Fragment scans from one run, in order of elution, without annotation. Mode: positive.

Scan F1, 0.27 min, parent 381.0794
m/e	Int.
145.0079	0.075
151.0076	0.063
155.0286	0.086
160.0130	0.096
166.0133	0.078
170.0336	0.055
181.0183	0.170
182.0339	0.072
187.0181	0.106
190.0238	0.104
191.0388	0.284
196.0237	0.139
200.0441	0.616
202.0235	0.130
211.0291	0.201
217.0299	0.058
232.0341	0.235
381.0796	1.000

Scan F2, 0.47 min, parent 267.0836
m/e	Int.
56.9653	0.049
72.9374	0.038
87.0441	0.081
90.9476	0.040
136.0618	0.219
153.0183	0.044
177.0547	0.141
182.0812	0.056
182.9967	0.039
201.0069	0.062
207.0651	0.049
221.9851	0.075
226.9859	0.098
230.9590	0.051
244.9968	1.000
250.1052	0.064
263.0073	0.625
267.0834	0.602

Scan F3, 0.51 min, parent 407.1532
m/e	Int.
66.0063	0.012
137.0587	0.014
140.0684	0.013
147.0438	0.010
149.0597	0.048
153.0181	0.012
167.0704	0.194
181.0859	0.105
211.0616	0.041
211.0967	0.294
261.0990	0.011
275.1093	0.013
340.7508	0.012
383.0173	0.014
401.0288	0.045
407.1525	1.000

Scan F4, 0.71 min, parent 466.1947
m/e	Int.
85.0287	0.032
107.0491	0.399
115.0390	0.032
137.0597	0.546
153.0183	1.000

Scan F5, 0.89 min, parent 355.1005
m/e	Int.
140.0678	0.338
182.9316	0.057
270.0638	0.068
355.1001	1.000

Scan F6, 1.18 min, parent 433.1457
m/e	Int.
50.9892	0.015
79.8802	0.017
140.0680	0.024
162.9590	0.021
175.0361	0.144
259.2990	0.018
433.1451	1.000

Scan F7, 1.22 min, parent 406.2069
m/e	Int.
121.0648	0.064
139.0754	0.035
167.0703	1.000
168.0741	0.100
199.0963	0.661
200.0997	0.104
303.0850	0.031

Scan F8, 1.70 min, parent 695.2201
m/e	Int.
139.0390	0.070
185.0420	0.314
187.0357	0.053
269.9490	0.039
349.0894	1.000
350.0930	0.182
357.0677	0.037
395.1331	0.125
406.6869	0.035

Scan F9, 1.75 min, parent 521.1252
m/e	Int.
85.0287	0.080
140.0683	0.757
161.0595	0.231
193.0860	0.253
206.0560	0.193
207.0615	0.129
209.0448	0.129
330.7210	0.061
337.0508	0.085
521.1261	1.000

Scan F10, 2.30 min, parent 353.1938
m/e	Int.
54.0613	0.014
97.0283	0.020
98.9753	0.100
116.9861	0.035
139.1117	0.095
157.1222	0.029
158.9967	0.102
167.0701	0.080
175.9808	0.016
177.0070	0.037
181.0492	0.017
187.0754	0.038
219.1012	0.024
249.1119	0.091
315.1800	0.019
320.1019	0.095
335.1818	0.029
353.1939	1.000

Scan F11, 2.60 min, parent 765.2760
m/e	Int.
151.0390	1.000
152.0427	0.123
163.0394	0.035
175.0367	0.843
176.0404	0.079
181.0495	0.066
189.0517	0.035
205.0474	0.422
223.0603	0.034
765.2736	0.070

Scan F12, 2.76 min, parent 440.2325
m/e	Int.
107.0491	0.043
131.0491	0.052
147.0440	0.624
148.0473	0.058
151.0753	0.037
161.0598	0.080
163.0754	0.190
167.0703	1.000
168.0737	0.098
177.0912	0.033
179.0703	0.039
181.0861	0.058
193.0858	0.238
233.1169	0.038
309.0961	0.141
355.1546	0.070
387.1812	0.041
405.1909	0.047

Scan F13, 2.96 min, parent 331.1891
m/e	Int.
81.0700	0.109
95.0856	0.126
107.0855	0.137
133.1012	0.120
137.0596	0.110
145.0647	0.119
147.0805	0.436
173.0962	0.118
197.1324	0.134
203.1071	0.153
239.1784	0.148
257.1888	0.105
267.1744	0.479
268.1758	0.115
285.1840	0.405
313.1775	0.167
314.1752	0.130
331.1877	1.000

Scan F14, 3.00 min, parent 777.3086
m/e	Int.
137.0597	0.052
159.0417	1.000
160.0450	0.107
167.0700	0.047
175.0367	0.538
205.0475	0.042
356.1223	0.055
397.1616	0.256
428.1790	0.043
777.3076	0.248

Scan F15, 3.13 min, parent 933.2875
m/e	Int.
50.9359	0.051
66.0066	0.062
91.9262	0.103
131.0488	0.089
137.0596	0.143
140.0678	0.137
151.0388	0.079
181.0859	0.086
205.0479	0.121
333.0618	0.727
334.0655	0.107
369.1329	0.083
409.1257	0.103
605.1932	0.094
623.2080	1.000
624.2108	0.342

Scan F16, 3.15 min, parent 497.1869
m/e	Int.
137.0597	1.000
138.0631	0.081
149.0598	0.187
151.0387	0.087
161.0598	0.087
167.0703	0.065
177.0545	0.544
277.0846	0.104
283.0960	0.081
299.0902	0.071
302.0757	0.162
311.0904	0.255
312.0929	0.060
315.0858	0.102
329.1001	0.059
421.1664	0.059
433.1640	0.238
434.1679	0.075

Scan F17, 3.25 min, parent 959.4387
m/e	Int.
79.9616	0.063
137.0596	0.285
153.0186	0.766
154.0214	0.086
155.0712	0.057
167.0704	0.272
177.0541	0.082
207.0650	0.078
240.0132	0.073
244.2629	0.068
255.1281	0.075
387.1086	0.140
410.1323	0.153
586.7410	0.073
607.2144	1.000
608.2204	0.312
609.2297	0.081

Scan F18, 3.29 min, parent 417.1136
m/e	Int.
105.0699	0.110
131.0491	0.224
132.0570	0.519
133.0653	0.138
160.0519	0.299
161.0598	0.945
167.0703	0.531
173.0596	0.108
175.0755	0.116
177.0546	0.126
180.0780	0.154
181.0494	0.209
191.0702	0.207
192.0780	0.829
193.0834	0.158
207.0290	0.247
367.0812	1.000
368.0847	0.271

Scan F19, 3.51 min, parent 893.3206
m/e	Int.
121.0648	0.479
122.0681	0.038
137.0599	0.034
151.0390	0.094
165.0547	1.000
166.0580	0.079
175.0384	0.030
205.0471	0.663
206.0502	0.042
477.1557	0.037

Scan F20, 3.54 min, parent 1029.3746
m/e	Int.
107.0493	0.033
121.0286	0.034
137.0596	0.044
167.0708	0.197
175.0366	1.000
176.0400	0.038
181.0500	0.048
188.0457	0.031
205.0469	0.298
207.0660	0.040
209.0814	0.033
219.0631	0.093
385.1258	0.151
399.1402	0.152
649.2211	0.032

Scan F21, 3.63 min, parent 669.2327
m/e	Int.
74.0967	0.070
121.0284	0.281
131.0491	0.035
133.0284	0.095
137.0600	0.045
140.0681	1.000
141.0721	0.060
165.0547	0.088
167.0703	0.034
321.1107	0.031
349.1077	0.061
351.1225	0.049
366.1470	0.054
381.1330	0.041
531.2014	0.139
532.2050	0.042

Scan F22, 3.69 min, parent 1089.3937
m/e	Int.
137.0597	0.091
140.0683	0.037
165.0547	0.032
167.0701	0.107
175.0364	0.208
177.0531	0.031
205.0472	1.000
206.0509	0.054
218.0548	0.115
232.0701	0.148
249.0737	0.125
415.1349	0.033
429.1539	0.034
445.1477	0.052
459.1588	0.044
691.8917	0.035
815.0046	0.034

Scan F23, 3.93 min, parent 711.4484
m/e	Int.
131.0497	0.044
347.1831	0.037
357.2043	0.156
358.2081	0.061
359.2193	0.096
360.2231	0.035
373.1980	0.051
374.2020	0.031
375.2144	1.000
376.2180	0.247

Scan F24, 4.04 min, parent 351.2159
m/e	Int.
109.1012	0.160
137.0960	0.126
147.1167	0.173
159.1168	0.136
173.1325	0.259
199.1479	0.204
201.1273	0.245
201.1637	0.153
217.1588	0.173
251.1797	0.146
259.2051	0.186
269.1895	0.508
270.1928	0.135
271.2050	0.137
287.1999	0.438
297.1841	0.139
315.1950	0.237
351.2142	1.000

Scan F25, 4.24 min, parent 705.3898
m/e	Int.
167.0703	0.064
337.1765	0.051
339.1949	0.222
353.1727	0.376
353.2295	0.211
354.1755	0.057
354.2326	0.063
355.1883	0.572
356.1926	0.224
357.2034	1.000
358.2064	0.222
359.2183	0.125
371.1831	0.892
372.1873	0.346
373.1996	0.677
374.2028	0.077
375.2129	0.259
389.1945	0.166

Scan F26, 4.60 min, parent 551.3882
m/e	Int.
171.1169	0.142
183.1168	0.035
211.1485	0.120
253.1949	0.054
299.2003	0.061
339.2323	0.544
340.2353	0.120
469.3104	1.000
470.3140	0.382
481.3096	0.059

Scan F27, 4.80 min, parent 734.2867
m/e	Int.
131.0492	0.278
145.0284	0.264
163.0755	0.158
177.0547	1.000
178.0580	0.088

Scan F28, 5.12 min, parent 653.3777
m/e	Int.
337.1771	0.958
337.2340	0.071
338.1805	0.311
339.1931	1.000
340.1966	0.185

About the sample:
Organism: Mus musculus
MS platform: Q Exactive
Study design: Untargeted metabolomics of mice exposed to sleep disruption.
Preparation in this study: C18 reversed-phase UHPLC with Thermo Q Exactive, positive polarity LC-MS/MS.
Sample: method: C18 reversed-phase UHPLC, positive mode, Q Exactive; treatment: sleep disruption (group not specified); strain: C57BL/6N
Data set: ONR MouseStudy
Keywords: Sleep disruption
